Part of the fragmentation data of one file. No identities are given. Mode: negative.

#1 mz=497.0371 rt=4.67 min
BEGIN PEAKS
325.0539,28.3
497.0370,100.0
END PEAKS

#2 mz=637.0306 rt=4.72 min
BEGIN PEAKS
79.9574,15.1
80.9652,5.2
202.0788,0.5
415.0656,0.6
479.0265,8.2
480.0338,2.5
637.0310,100.0
END PEAKS

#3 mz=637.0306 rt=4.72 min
BEGIN PEAKS
79.9573,13.1
80.9651,4.9
202.0788,4.8
479.0264,7.1
480.0338,2.1
637.0300,100.0
END PEAKS

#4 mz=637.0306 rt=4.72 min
BEGIN PEAKS
79.9573,14.7
479.0263,7.8
637.0301,100.0
END PEAKS

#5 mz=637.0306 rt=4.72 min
BEGIN PEAKS
79.9574,13.1
637.0308,100.0
END PEAKS

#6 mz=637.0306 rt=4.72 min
BEGIN PEAKS
79.9574,53.3
80.9652,16.9
108.0217,3.6
155.9889,1.3
171.9836,5.3
202.0788,1.3
233.0279,1.2
248.0150,5.8
251.0020,4.3
388.0778,1.9
399.0692,2.5
415.0646,4.8
416.0721,1.2
479.0269,36.3
480.0323,3.9
637.0310,100.0
END PEAKS

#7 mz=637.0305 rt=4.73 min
BEGIN PEAKS
79.9573,12.7
80.9651,4.5
202.0788,2.8
479.0262,6.3
480.0336,2.1
637.0301,100.0
END PEAKS

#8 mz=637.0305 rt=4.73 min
BEGIN PEAKS
79.9574,14.1
80.9652,4.9
202.0788,4.7
479.0268,7.0
480.0341,2.1
637.0305,100.0
END PEAKS

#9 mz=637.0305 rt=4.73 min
BEGIN PEAKS
79.9574,14.4
479.0268,6.9
637.0307,100.0
END PEAKS

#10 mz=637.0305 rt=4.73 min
BEGIN PEAKS
79.9574,14.0
637.0303,100.0
END PEAKS

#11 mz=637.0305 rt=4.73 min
BEGIN PEAKS
79.9573,15.1
637.0299,100.0
END PEAKS

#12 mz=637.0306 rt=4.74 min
BEGIN PEAKS
318.0115,13.9
319.0083,1.6
637.0306,100.0
END PEAKS

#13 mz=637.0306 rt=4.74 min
BEGIN PEAKS
79.9573,45.2
80.9651,15.0
108.0216,2.9
171.9836,4.4
202.0788,4.7
248.0150,3.0
251.0018,4.8
388.0765,1.5
399.0699,1.7
415.0640,4.0
416.0715,1.2
479.0263,32.0
480.0330,2.9
637.0299,100.0
END PEAKS

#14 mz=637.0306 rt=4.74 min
BEGIN PEAKS
79.9574,42.8
80.9652,14.0
108.0218,2.8
171.9836,4.4
202.0788,9.0
251.0019,5.2
415.0648,3.4
479.0265,28.3
480.0315,2.6
637.0302,100.0
END PEAKS

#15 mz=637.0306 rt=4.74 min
BEGIN PEAKS
79.9573,44.7
80.9651,14.6
479.0262,30.3
637.0301,100.0
END PEAKS

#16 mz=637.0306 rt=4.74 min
BEGIN PEAKS
79.9574,46.8
479.0263,30.5
637.0302,100.0
END PEAKS

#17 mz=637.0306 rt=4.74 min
BEGIN PEAKS
79.9574,46.3
479.0268,28.9
637.0308,100.0
END PEAKS

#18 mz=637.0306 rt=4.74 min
BEGIN PEAKS
79.9574,46.2
479.0266,31.6
637.0302,100.0
END PEAKS

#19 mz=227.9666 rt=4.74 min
BEGIN PEAKS
78.9189,100.0
227.9665,89.1
END PEAKS

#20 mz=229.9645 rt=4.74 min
BEGIN PEAKS
80.9170,100.0
185.9748,6.7
229.9649,82.2
END PEAKS

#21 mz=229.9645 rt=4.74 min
BEGIN PEAKS
80.9168,100.0
229.9643,89.4
END PEAKS

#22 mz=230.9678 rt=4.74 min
BEGIN PEAKS
80.9169,100.0
186.9782,5.0
202.0788,4.3
230.9680,78.3
END PEAKS

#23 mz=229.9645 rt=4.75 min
BEGIN PEAKS
80.9169,100.0
185.9746,7.0
202.0788,5.9
229.9645,84.7
END PEAKS

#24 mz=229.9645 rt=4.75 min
BEGIN PEAKS
80.9169,100.0
229.9645,89.3
END PEAKS

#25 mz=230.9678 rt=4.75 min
BEGIN PEAKS
80.9169,100.0
186.9782,6.4
202.0788,6.4
230.9679,84.0
END PEAKS

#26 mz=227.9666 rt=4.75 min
BEGIN PEAKS
78.9189,100.0
227.9664,18.3
END PEAKS

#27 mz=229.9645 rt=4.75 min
BEGIN PEAKS
80.9169,100.0
229.9645,18.2
END PEAKS

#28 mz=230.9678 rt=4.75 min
BEGIN PEAKS
80.9169,100.0
202.0788,4.1
230.9678,19.0
END PEAKS

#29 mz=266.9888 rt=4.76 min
BEGIN PEAKS
266.9888,100.0
END PEAKS

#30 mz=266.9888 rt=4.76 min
BEGIN PEAKS
108.0218,50.8
266.9889,100.0
END PEAKS
